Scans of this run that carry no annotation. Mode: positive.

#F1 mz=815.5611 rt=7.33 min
strong (> 10 %): 250.1803 / 476.3481 / 363.2637 / 165.1267 / 251.1833 / 477.3505 / 364.2688 / 222.1841 / 196.1340. weak (≤ 10 %): 252.1847 / 453.3098 / 478.3543 / 566.3802 / 166.1330 / 137.1340 / 197.1396 / 138.1357 / 343.2279.

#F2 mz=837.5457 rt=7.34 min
strong (> 10 %): 837.5461. weak (≤ 10 %): 588.3728 / 196.1353 / 835.4754 / 475.2880 / 363.2644 / 589.3773 / 362.2039 / 476.2913 / 364.2680 / 303.2009.

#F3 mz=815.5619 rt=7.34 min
strong (> 10 %): 250.1799 / 476.3469 / 363.2626 / 477.3529 / 165.1264 / 251.1865 / 222.1879 / 196.1334. weak (≤ 10 %): 137.1326 / 455.3152 / 478.3499 / 314.2739 / 166.1281 / 324.2325 / 453.3008 / 341.2195 / 142.0868.

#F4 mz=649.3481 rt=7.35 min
strong (> 10 %): 649.3495. weak (≤ 10 %): 186.0841 / 105.0731 / 339.1575 / 155.0656 / 156.0730 / 544.8002 / 127.0360 / 216.0890 / 215.0869 / 245.1376 / 171.0646 / 545.2975 / 111.0388.

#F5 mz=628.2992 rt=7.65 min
strong (> 10 %): 628.3005 / 381.1584. weak (≤ 10 %): 465.3526 / 625.3031 / 313.2733 / 109.1069.

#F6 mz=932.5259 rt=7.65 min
strong (> 10 %): 932.5273. weak (≤ 10 %): 569.3546 / 142.0860.

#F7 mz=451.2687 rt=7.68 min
strong (> 10 %): 211.8225 / 196.1328 / 212.1585 / 100.1120 / 311.2184 / 315.2186 / 332.1794 / 315.8853 / 205.0786 / 383.9051 / 188.0524 / 331.8806 / 234.1664 / 299.1958 / 186.1515 / 381.2408 / 383.2428 / 168.1402 / 311.7152. weak (≤ 10 %): 263.8524 / 341.2087 / 197.1389.

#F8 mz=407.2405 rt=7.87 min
strong (> 10 %): 195.1237 / 407.2397 / 177.1136 / 391.3376 / 151.0962 / 196.1264. weak (≤ 10 %): 133.0844 / 405.2528 / 405.2913 / 188.0529.

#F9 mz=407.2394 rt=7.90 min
strong (> 10 %): 195.1234 / 407.2440 / 196.1286. weak (≤ 10 %): 133.0875 / 177.1123 / 391.3379.

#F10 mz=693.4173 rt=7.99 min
strong (> 10 %): 693.4168 / 497.3073. weak (≤ 10 %): 313.2735 / 219.0969 / 498.3102 / 437.1830 / 438.1807 / 109.0978 / 239.2380 / 499.3037 / 691.5913 / 341.2639 / 100.1145.

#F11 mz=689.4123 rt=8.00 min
strong (> 10 %): 313.2719 / 491.3735 / 253.1446 / 509.3790 / 196.1313 / 492.3726 / 510.3859 / 179.1055 / 219.1004 / 314.2764 / 497.3020 / 197.1177 / 437.1739 / 327.2308 / 454.3224 / 407.3182 / 254.1443 / 686.5527 / 214.1474 / 247.1799.

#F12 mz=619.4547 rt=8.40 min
strong (> 10 %): 455.9874 / 540.0056 / 475.9939 / 457.9778 / 351.9608 / 291.9391 / 413.9742 / 415.9737 / 313.2729 / 352.9485 / 393.9696 / 411.9818 / 289.9497 / 331.9554 / 329.9563 / 333.9436 / 558.0171 / 349.9696 / 619.4594 / 519.9927.

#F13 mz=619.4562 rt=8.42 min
strong (> 10 %): 540.0040 / 558.0103 / 413.9737 / 475.9952 / 477.9904 / 457.9862 / 393.9670 / 395.9622 / 291.9459 / 331.9499 / 351.9618 / 352.0196 / 415.9676 / 541.0176 / 455.9920 / 371.9700 / 329.9629 / 289.9371 / 394.9677 / 274.9338.

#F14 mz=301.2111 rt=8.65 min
strong (> 10 %): 301.2112 / 258.2498 / 257.2481 / 276.2590 / 275.2627. weak (≤ 10 %): 259.2510 / 240.2417 / 239.2420 / 103.0754 / 277.2639.

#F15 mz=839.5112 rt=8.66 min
strong (> 10 %): 839.5118 / 751.4257 / 837.4946 / 569.3308 / 497.3074 / 343.1353 / 805.5068 / 752.4262. weak (≤ 10 %): 313.2770 / 570.3326 / 315.1024 / 415.1535 / 243.0822 / 803.4954 / 344.1337 / 365.1957 / 695.4019 / 475.3167 / 239.2323 / 314.2773 / 245.1292 / 765.4337.

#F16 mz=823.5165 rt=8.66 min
strong (> 10 %): 823.5160 / 821.5018 / 619.3067 / 497.3069 / 349.1954 / 820.4907 / 620.3088 / 313.2702 / 491.2608. weak (≤ 10 %): 498.3107 / 347.1862 / 819.4948 / 308.2283 / 307.2266 / 492.2497 / 657.3757 / 567.2809 / 575.2798 / 495.2177 / 699.3730 / 805.4909 / 806.5052.

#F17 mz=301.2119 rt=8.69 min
strong (> 10 %): 301.2117 / 258.2513 / 259.2524 / 257.2486 / 240.2380. weak (≤ 10 %): 276.2609 / 275.2600 / 239.2401 / 277.2596.

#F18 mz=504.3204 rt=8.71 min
strong (> 10 %): 504.3203 / 254.0932. weak (≤ 10 %): 358.8817 / 255.0932 / 256.0937 / 502.3020.

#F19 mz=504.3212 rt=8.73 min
strong (> 10 %): 504.3210 / 254.0886 / 256.0905. weak (≤ 10 %): 501.3720 / 255.0932.

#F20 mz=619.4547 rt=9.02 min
strong (> 10 %): 540.0048 / 393.9673 / 125.9899 / 289.9522 / 287.9486 / 617.4595 / 477.9875 / 371.9685 / 331.9530 / 332.9316 / 413.9759 / 105.0748 / 269.9339 / 415.9679 / 478.9894 / 541.0154 / 309.9511 / 351.9644 / 414.9731 / 274.9331.

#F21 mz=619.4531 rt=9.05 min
strong (> 10 %): 540.0050 / 310.3114 / 475.9943 / 351.9560 / 617.4545 / 455.9883 / 558.0114 / 619.4568 / 477.9875 / 349.9605 / 415.9694 / 393.9691 / 411.9896 / 290.9243 / 289.9428 / 540.9950 / 302.2137 / 270.9265.

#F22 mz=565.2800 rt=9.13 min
strong (> 10 %): 565.2808 / 547.2712. weak (≤ 10 %): 515.2413 / 491.2435 / 421.2364 / 393.2100 / 208.2098 / 449.1949 / 490.2185 / 537.2512 / 537.2927 / 536.2444 / 337.1070 / 563.3755 / 548.2753 / 550.2609 / 533.2602 / 463.2139 / 477.2222.

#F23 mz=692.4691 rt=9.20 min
strong (> 10 %): 692.4709 / 200.1645. weak (≤ 10 %): 196.1367 / 527.3629 / 690.5029 / 689.5379.

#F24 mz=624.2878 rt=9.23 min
strong (> 10 %): 622.0278 / 545.2507 / 624.2909 / 573.2473 / 605.2700 / 540.0003 / 393.9725 / 546.2593 / 574.2473. weak (≤ 10 %): 503.2350 / 172.0958 / 421.2428 / 413.9698 / 622.3915 / 374.9761 / 486.2051 / 513.2231 / 535.2609 / 536.2773 / 287.9514 / 457.9745 / 353.9585.

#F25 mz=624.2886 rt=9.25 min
strong (> 10 %): 622.0291 / 624.2862 / 545.2529 / 540.0043 / 605.2735 / 573.2433 / 546.2515 / 455.9938. weak (≤ 10 %): 503.2400 / 313.2723 / 477.9931 / 558.0105 / 291.9454 / 564.2650 / 490.2180 / 535.2634 / 421.2386 / 476.2165 / 622.4752 / 254.9206 / 486.2261 / 547.2601.

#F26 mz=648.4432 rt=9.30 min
strong (> 10 %): 648.4451 / 219.1237 / 447.2697. weak (≤ 10 %): 206.0980 / 424.2234 / 645.5043.

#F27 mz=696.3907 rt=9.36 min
strong (> 10 %): 696.3926 / 491.2976 / 492.3014. weak (≤ 10 %): 493.2997 / 228.1482 / 273.1461 / 206.1037 / 209.1194 / 383.2835.

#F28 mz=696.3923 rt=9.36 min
strong (> 10 %): 491.2980 / 696.3925 / 492.3015. weak (≤ 10 %): 431.2738 / 693.4453 / 405.2582 / 523.2637 / 493.3027 / 199.0977 / 343.2287 / 452.1989 / 447.2709 / 206.0993 / 157.0656 / 207.1041 / 359.2169 / 524.2745 / 228.1514 / 387.2483 / 155.0689.

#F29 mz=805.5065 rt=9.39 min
strong (> 10 %): 805.5068 / 717.4172 / 567.3112 / 311.2576 / 495.2893 / 718.4187 / 787.4935 / 313.2700 / 803.4827. weak (≤ 10 %): 175.1368 / 581.3168 / 635.3734 / 331.1856 / 587.4686 / 496.3013 / 788.4890 / 237.2210 / 497.3077 / 719.4523 / 495.2229 / 551.2795 / 636.3762.

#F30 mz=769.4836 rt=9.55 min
strong (> 10 %): 769.4854 / 233.1562 / 234.1561 / 313.2758 / 311.2605 / 349.2418. weak (≤ 10 %): 766.4525 / 275.2021 / 767.4670 / 586.4584 / 117.0680 / 425.3313 / 585.4523 / 589.4623 / 587.4547 / 257.1714 / 178.9998 / 194.9973 / 177.1251 / 765.5512 / 285.1703 / 766.5149.

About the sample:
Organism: Cyanobacteria
Mass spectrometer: maXis
Dataset: Cyanobacteria Plate 32 33 34
MassIVE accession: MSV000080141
